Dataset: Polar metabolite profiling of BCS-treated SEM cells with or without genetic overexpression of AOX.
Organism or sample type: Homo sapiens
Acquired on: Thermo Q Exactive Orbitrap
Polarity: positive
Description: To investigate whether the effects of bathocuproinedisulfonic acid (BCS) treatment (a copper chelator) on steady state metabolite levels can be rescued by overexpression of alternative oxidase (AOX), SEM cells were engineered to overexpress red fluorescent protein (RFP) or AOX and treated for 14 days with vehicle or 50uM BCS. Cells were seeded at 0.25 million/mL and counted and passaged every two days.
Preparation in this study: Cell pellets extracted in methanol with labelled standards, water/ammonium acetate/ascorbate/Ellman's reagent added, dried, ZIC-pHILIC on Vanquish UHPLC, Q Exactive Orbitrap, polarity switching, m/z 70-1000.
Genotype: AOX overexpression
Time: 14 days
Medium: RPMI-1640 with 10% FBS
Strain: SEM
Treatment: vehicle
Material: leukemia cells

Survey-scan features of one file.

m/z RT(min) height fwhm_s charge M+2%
388.985 7.07 4.1e6 7 1 7
337.030 7.07 2.0e6 9 1 8
139.050 7.07 1.5e6 9 1 -
367.003 7.07 1.4e6 7 1 9
130.050 7.07 8.3e5 9 - -
261.144 7.07 7.4e5 7 1 -
189.087 7.07 6.2e5 9 - -
257.076 7.07 5.8e5 9 - -
319.019 7.07 5.6e5 9 1 -
118.086 7.10 1.0e7 7 1 -
282.082 7.10 5.3e6 7 1 -
170.092 7.10 2.4e6 6 1 -
171.112 7.10 1.7e6 97 1 -
182.048 7.10 1.6e6 7 1 -
120.065 7.10 1.4e6 15 1 -
190.107 7.10 6.5e5 9 1 -
191.102 7.10 6.1e5 7 - -
124.100 7.12 1.1e7 10 - -
77.091 7.12 3.6e6 10 - -
72.081 7.12 1.6e6 10 1 -
160.133 7.17 6.3e5 10 1 -
70.065 7.25 3.9e6 6 - -
75.075 7.25 1.7e6 6 - -
74.096 7.25 1.4e6 56 - -
116.066 7.25 1.0e6 7 - -
116.067 7.25 5.9e5 6 - -
156.101 7.27 8.4e5 13 1 -
88.112 7.29 1.9e6 39 1 -
116.070 7.32 1.6e8 13 1 -
122.084 7.32 3.3e7 16 - -
75.075 7.32 1.9e6 6 - -
117.067 7.32 6.0e5 10 - -
378.137 7.34 3.1e6 12 1 3
130.159 7.34 1.1e6 66 1 -
121.081 7.34 1.1e6 16 - -
384.151 7.34 6.0e5 12 1 -
117.074 7.37 9.3e6 12 1 -
74.096 7.37 1.7e6 7 - -
245.065 7.37 1.1e6 18 1 -
88.112 7.39 2.1e6 15 1 -
263.075 7.42 3.5e6 21 1 -
88.075 7.42 1.4e6 83 1 -
116.067 7.42 6.4e5 6 - -
230.186 7.44 7.7e5 18 1 -
165.054 7.52 3.7e6 8 1 -
192.108 7.54 2.6e7 14 - -
182.081 7.54 1.4e7 12 1 1
174.084 7.54 6.0e6 14 - -
136.075 7.54 3.8e6 12 1 -
130.067 7.54 1.8e6 14 - -
191.105 7.54 1.6e6 14 - -
127.076 7.54 9.5e5 14 - -
123.044 7.54 9.4e5 14 1 -
454.175 7.54 6.4e5 11 1 -
145.099 7.57 4.9e6 14 - -
156.074 7.57 1.0e6 14 - -
128.070 7.62 6.4e5 14 1 -
206.102 7.67 9.8e5 17 - -
162.112 7.82 9.8e6 14 1 1
146.117 7.90 2.9e6 14 1 -
277.088 7.90 5.5e5 14 1 -
173.092 8.00 5.6e5 14 1 -
166.053 8.05 4.6e6 6 1 6
175.107 8.05 2.6e6 12 1 2
166.053 8.10 7.1e6 6 1 4
172.067 8.10 1.4e6 11 - -
104.070 8.10 1.3e6 59 1 -
198.089 8.10 1.2e6 9 1 -
116.070 8.18 2.2e6 6 - -
414.004 8.18 8.2e5 6 - -
166.071 8.18 7.7e5 6 - -
192.108 8.18 6.0e5 6 - -
269.039 8.23 3.8e6 9 1 3
205.068 8.23 1.1e6 7 - -
204.086 8.23 1.0e6 9 - -
285.013 8.23 6.0e5 9 - -
292.115 8.23 5.8e5 7 - -
212.095 8.25 1.4e7 16 1 1
247.057 8.25 1.3e7 9 1 2
319.004 8.25 2.4e6 10 1 9
338.340 8.25 1.1e6 12 - -
258.044 8.25 9.1e5 7 - -
173.021 8.25 8.1e5 9 - -
239.138 8.25 7.5e5 20 1 -
132.065 8.25 6.1e5 15 - -
263.075 8.25 5.9e5 15 - -
192.050 8.28 1.3e7 12 1 1
323.011 8.28 9.1e6 10 1 9
344.992 8.28 2.0e6 9 1 7
225.071 8.28 1.7e6 13 1 -
183.086 8.28 7.5e5 10 - -
202.034 8.28 5.7e5 10 - -
144.029 8.28 5.6e5 12 - -
338.049 8.30 2.3e6 15 - -
446.051 8.30 1.1e6 12 - -
179.040 8.30 9.9e5 15 - -
448.048 8.30 7.2e5 13 - -
174.039 8.33 1.3e7 12 1 1
210.060 8.33 5.2e6 10 1 2
337.030 8.33 3.3e6 12 1 9
713.060 8.33 3.1e6 13 1 79
711.063 8.33 2.7e6 13 1 -
340.045 8.33 2.0e6 13 - -
717.054 8.33 1.6e6 13 1 42
709.066 8.33 1.4e6 13 1 -
336.052 8.33 1.2e6 15 - -
444.054 8.33 1.1e6 12 - -
156.029 8.33 1.1e6 12 1 -
177.043 8.33 1.0e6 15 - -
319.018 8.33 9.4e5 12 1 9
147.028 8.33 8.9e5 7 - -
342.042 8.33 8.1e5 15 - -
285.046 8.33 6.8e5 13 - -
499.055 8.33 6.4e5 12 - -
190.034 8.35 2.1e6 12 1 5
208.045 8.35 1.7e6 12 - -
146.044 8.35 1.3e6 12 1 -
209.076 8.35 1.3e6 15 - -
148.060 8.35 8.3e5 15 - -
214.090 8.35 6.5e5 16 - -
233.026 8.35 5.6e5 12 - -
232.042 8.38 6.4e6 13 1 1
214.032 8.38 1.4e6 17 1 -
248.016 8.38 5.6e5 13 - -
230.026 8.40 1.5e6 14 - -
74.096 8.45 3.0e6 92 1 -
120.065 8.63 9.9e6 11 1 1
165.087 8.63 4.5e6 5 - -
156.076 8.63 3.3e6 5 - -
102.055 8.63 1.7e6 11 1 -
74.060 8.63 1.1e6 11 1 -
125.076 8.66 5.2e6 11 - -
107.065 8.66 7.2e5 11 - -
78.067 8.66 6.4e5 11 - -
118.079 8.71 1.9e6 6 - -
156.076 8.73 1.1e7 10 1 -
132.065 8.76 7.7e7 16 1 1
165.087 8.76 1.9e7 10 - -
86.060 8.76 1.8e6 16 1 4
164.084 8.76 8.9e5 21 - -
110.071 8.76 6.4e5 24 - -
355.066 8.78 1.2e6 15 1 -
94.062 8.81 1.2e6 6 - -
132.076 8.83 2.4e7 12 1 -
441.160 8.86 3.2e7 9 1 3
114.091 8.86 1.1e6 6 - -
280.091 8.86 1.0e6 9 1 -
94.062 8.88 3.0e6 10 - -
189.196 8.88 1.0e6 44 - -
124.999 8.88 5.7e5 9 - -
258.109 8.91 1.3e8 10 1 1
165.087 8.91 1.9e7 12 - -
156.076 8.91 1.0e7 12 - -
90.055 8.91 7.3e6 9 1 -
129.066 8.91 1.2e6 10 - -
442.125 8.91 8.3e5 4 - -
232.042 8.93 2.6e6 7 - -
666.128 8.93 1.1e6 12 1 10
230.026 8.93 9.5e5 7 - -
333.085 8.96 4.7e7 34 1 4
336.088 8.96 6.9e6 34 1 5
148.060 8.96 3.0e6 19 - -
384.040 8.96 9.4e5 32 - -
319.018 8.96 9.0e5 13 1 -
192.050 8.98 5.1e6 13 1 -
174.039 8.98 3.0e6 13 1 -
337.029 8.98 2.8e6 15 1 10
95.012 8.98 2.5e6 6 - -
210.060 8.98 1.1e6 16 - -
501.065 8.98 5.5e5 9 1 -
126.022 9.01 2.5e7 13 1 5
251.036 9.01 2.0e6 9 1 10
323.093 9.01 1.0e6 13 - -
144.982 9.01 5.5e5 70 - -
373.035 9.03 9.6e5 16 1 -
148.003 9.03 7.6e5 16 - -
177.039 9.05 3.7e7 13 1 1
141.018 9.05 8.1e6 13 1 -
110.027 9.05 7.3e6 10 1 4
129.018 9.05 4.5e6 15 1 -
194.065 9.05 3.8e6 13 1 -
368.080 9.05 2.3e6 16 1 -
276.997 9.05 1.0e6 31 - -
394.076 9.05 8.1e5 22 - -
170.057 9.08 3.9e7 12 1 1
361.055 9.08 1.2e7 24 1 3
199.021 9.08 5.9e6 29 - -
360.059 9.08 2.9e6 24 - -
237.005 9.08 1.3e6 21 - -
255.016 9.08 1.2e6 21 - -
486.070 9.08 8.8e5 16 1 -
133.060 9.08 7.3e5 6 - -
159.028 9.08 7.0e5 13 - -
113.023 9.08 5.9e5 16 - -
111.007 9.08 5.6e5 15 - -
130.050 9.10 1.8e8 7 1 -
348.068 9.10 6.3e6 9 1 3
378.081 9.10 3.8e6 29 1 4
377.085 9.10 1.0e6 28 - -
72.080 9.10 6.9e5 10 - -
147.069 9.13 9.9e5 12 - -
146.092 9.13 7.2e5 12 - -
102.055 9.18 6.5e5 13 - -
130.049 9.20 2.8e8 9 1 1
147.076 9.20 2.4e8 12 1 1
131.053 9.20 1.6e7 13 1 -
148.079 9.20 1.5e7 12 1 -
84.044 9.20 1.3e7 12 1 -
171.076 9.20 5.1e6 13 1 -
114.091 9.20 1.2e6 25 - -
848.124 9.20 7.0e5 10 1 -
101.071 9.23 4.3e6 7 1 -
332.560 9.23 8.9e5 9 2 -
123.055 9.23 8.2e5 12 - -
664.112 9.25 8.1e6 10 1 7
284.028 9.25 8.2e5 21 2 -
104.107 9.27 8.2e6 15 1 -
102.127 9.27 9.3e5 10 - -
375.038 9.30 9.5e5 28 1 17
551.072 9.30 5.6e5 24 1 -
133.060 9.32 1.2e8 10 1 1
87.055 9.32 9.4e6 10 1 -
134.064 9.32 5.7e6 10 1 -
116.034 9.32 5.3e6 10 1 -
74.023 9.32 1.3e6 10 - -
88.039 9.32 1.2e6 12 - -
155.042 9.32 9.0e5 13 - -
134.057 9.32 8.5e5 12 - -
493.109 9.35 2.4e6 10 1 4
492.112 9.35 6.5e5 10 - -
383.037 9.37 7.5e6 31 - -
90.055 9.37 3.5e6 9 1 -
382.040 9.37 1.7e6 32 - -
399.010 9.37 1.1e6 12 - -
165.087 9.40 5.9e6 18 - -
162.076 9.40 2.8e6 6 1 -
190.071 9.40 8.3e5 9 1 -
224.076 9.40 6.3e5 9 - -
106.050 9.42 2.5e6 13 1 -
180.086 9.42 9.4e5 10 - -
104.070 9.45 6.2e6 12 1 -
86.060 9.45 1.2e6 12 - -
87.044 9.45 1.2e6 10 1 -
102.055 9.47 2.5e6 6 - -
361.181 9.47 6.9e5 10 1 -
84.044 9.52 8.3e6 6 1 -
110.057 9.52 8.1e5 15 - -
88.112 9.52 8.0e5 19 - -
355.066 9.55 2.0e6 13 1 -
252.107 9.55 8.1e5 12 1 -
76.039 9.55 7.1e5 13 - -
317.081 9.57 6.4e5 9 1 -
148.060 9.60 1.8e8 12 1 1
130.050 9.60 8.9e7 12 1 1
84.044 9.60 1.1e7 7 1 -
102.055 9.60 8.5e6 10 1 -
212.095 9.60 7.5e6 15 1 5
154.074 9.60 5.2e6 12 - -
131.053 9.60 4.6e6 12 1 -
216.062 9.60 2.1e6 10 1 -
171.076 9.60 1.8e6 10 - -
131.033 9.60 7.9e5 12 - -
149.057 9.60 7.4e5 10 - -
170.042 9.60 7.4e5 7 - -
146.165 9.60 6.4e5 25 - -
238.044 9.60 6.1e5 9 - -
136.063 9.62 1.5e6 10 - -
130.159 9.65 7.0e5 107 1 -
340.026 9.65 6.0e5 6 - -
124.999 9.67 1.3e6 4 - -
159.076 9.67 7.3e5 18 - -
258.109 9.67 6.6e5 7 - -
399.142 9.70 5.9e6 18 1 4
206.055 9.70 3.2e6 15 - -
184.007 9.70 7.5e5 9 - -
176.103 9.70 7.3e5 18 - -
156.042 9.70 6.8e5 13 - -
339.106 9.72 2.1e6 12 1 -
184.080 9.72 1.9e6 13 - -
389.119 9.72 9.7e5 10 - -
367.137 9.75 6.7e7 10 1 2
427.103 9.75 2.3e6 10 1 -
242.126 9.75 7.9e5 10 - -
395.158 9.75 7.1e5 13 1 -
550.205 9.75 6.5e5 7 1 -
265.111 9.75 6.3e5 28 1 -
184.073 9.77 4.6e8 16 1 1
124.999 9.77 2.3e6 10 - -
185.070 9.77 1.5e6 18 - -
98.984 9.77 9.3e5 18 - -
134.044 9.79 1.6e6 10 - -
139.055 9.79 8.2e5 10 - -
184.062 9.82 1.3e6 16 - -
262.050 9.84 8.9e6 24 1 3
691.131 9.84 6.9e5 12 1 13
688.127 9.87 3.8e6 10 1 12
505.068 9.92 3.8e7 12 1 8
508.071 9.92 6.7e6 12 1 7
114.091 9.92 1.8e6 22 - -
184.065 9.92 1.8e6 16 - -
189.196 9.92 1.1e6 71 1 -
527.050 9.94 1.2e6 12 1 9
173.021 9.94 7.6e5 10 - -
166.071 10.02 4.7e6 7 1 -
131.118 10.02 2.7e6 21 1 -
184.066 10.04 1.1e6 12 - -
210.060 10.09 1.5e6 15 1 -
192.050 10.09 1.0e6 14 1 -
233.026 10.09 7.5e5 14 1 -
428.034 10.12 2.8e6 15 1 3
74.096 10.12 2.4e6 216 - -
130.050 10.12 2.4e6 22 - -
138.055 10.17 1.1e6 11 1 -
245.112 10.17 7.0e5 14 1 -
608.087 10.19 3.6e6 12 1 5
204.086 10.19 2.8e6 12 1 -
630.065 10.19 8.1e5 14 1 7
340.026 10.19 5.7e5 30 - -
249.045 10.35 6.1e5 12 - -
231.097 10.35 5.6e5 14 1 -
146.165 10.52 5.6e5 20 1 -
263.123 10.60 4.4e6 9 1 1
156.076 10.60 1.3e6 35 1 3
165.088 10.63 2.4e6 35 - -
262.050 10.63 1.8e6 12 1 3
184.073 10.65 2.1e7 14 1 1
203.052 10.65 4.5e6 9 1 1
223.074 10.68 1.6e6 11 1 5
244.078 10.68 1.3e6 9 1 -
231.010 10.93 1.3e6 9 1 -
212.095 11.01 5.0e6 26 1 5
737.989 11.01 8.3e5 14 1 19
584.086 11.03 9.1e5 12 1 4
508.001 11.06 1.1e7 14 1 3
529.970 11.06 3.8e6 15 1 15
570.995 11.06 1.7e6 15 1 15
405.007 11.06 1.7e6 12 1 3
422.034 11.06 6.7e5 14 1 -
136.061 11.11 1.6e6 12 1 -
291.129 11.13 1.0e6 12 1 -
350.154 11.36 8.5e5 11 1 -
148.060 11.36 6.2e5 12 1 -
305.096 11.39 2.4e6 11 1 2
327.078 11.39 1.6e6 9 1 -
277.102 11.39 7.4e5 11 1 -
242.641 11.57 7.1e5 14 2 -
188.175 11.59 5.5e5 40 - -
484.974 12.06 1.7e6 15 1 3
502.001 12.06 1.2e6 14 1 4
506.943 12.06 7.6e5 18 1 16
483.989 12.36 8.3e5 18 1 -
133.097 12.49 1.9e6 17 1 -
116.070 12.49 1.0e6 17 1 -
523.997 13.00 5.8e5 22 1 4
130.086 13.60 8.1e5 17 1 -
155.127 13.63 4.4e6 11 - -
137.103 13.63 2.2e6 17 - -
147.112 13.63 7.2e5 17 1 -
322.075 13.68 8.2e6 11 1 2
344.057 13.68 5.0e6 11 1 3
665.124 13.68 8.4e5 8 1 8
304.065 13.68 8.3e5 11 1 -
360.031 13.68 8.3e5 11 1 7
367.132 13.68 7.5e5 11 1 -
175.118 14.12 3.6e7 22 1 -
74.096 14.12 1.9e6 258 - -
176.116 14.12 5.5e5 20 - -
146.165 14.14 9.3e5 62 - -
185.127 14.17 1.8e7 20 - -
184.124 14.17 8.8e5 22 - -
135.101 17.57 5.8e5 870 - -
128.953 17.75 2.2e7 5 - -
146.165 17.75 1.5e6 155 - -
128.947 17.85 1.1e6 4 - -
130.957 17.93 1.5e6 10 - -
128.948 17.95 1.9e6 13 - -
128.946 17.95 6.7e5 21 - -
645.806 17.95 6.6e5 22 - -
811.796 17.95 6.3e5 19 - -
318.898 17.98 1.2e7 26 1 2
508.845 17.98 5.9e6 23 1 3
654.825 17.98 3.7e6 21 - -
252.928 17.98 3.1e6 26 - -
782.767 17.98 2.4e6 21 - -
804.752 17.98 2.1e6 22 1 -
716.823 17.98 1.9e6 22 - -
844.765 17.98 1.3e6 19 - -
954.675 17.98 1.3e6 19 1 -
605.790 17.98 1.3e6 16 - -
800.805 17.98 1.1e6 23 1 -
884.786 17.98 9.9e5 21 - -
128.960 17.98 9.2e5 25 - -
603.818 17.98 8.3e5 15 - -
643.833 17.98 8.1e5 19 - -
612.832 17.98 8.0e5 21 - -
864.776 17.98 7.6e5 19 - -
727.814 17.98 7.5e5 21 1 -
667.789 17.98 6.8e5 21 - -
870.694 17.98 6.7e5 19 - -
234.905 17.98 6.6e5 26 - -
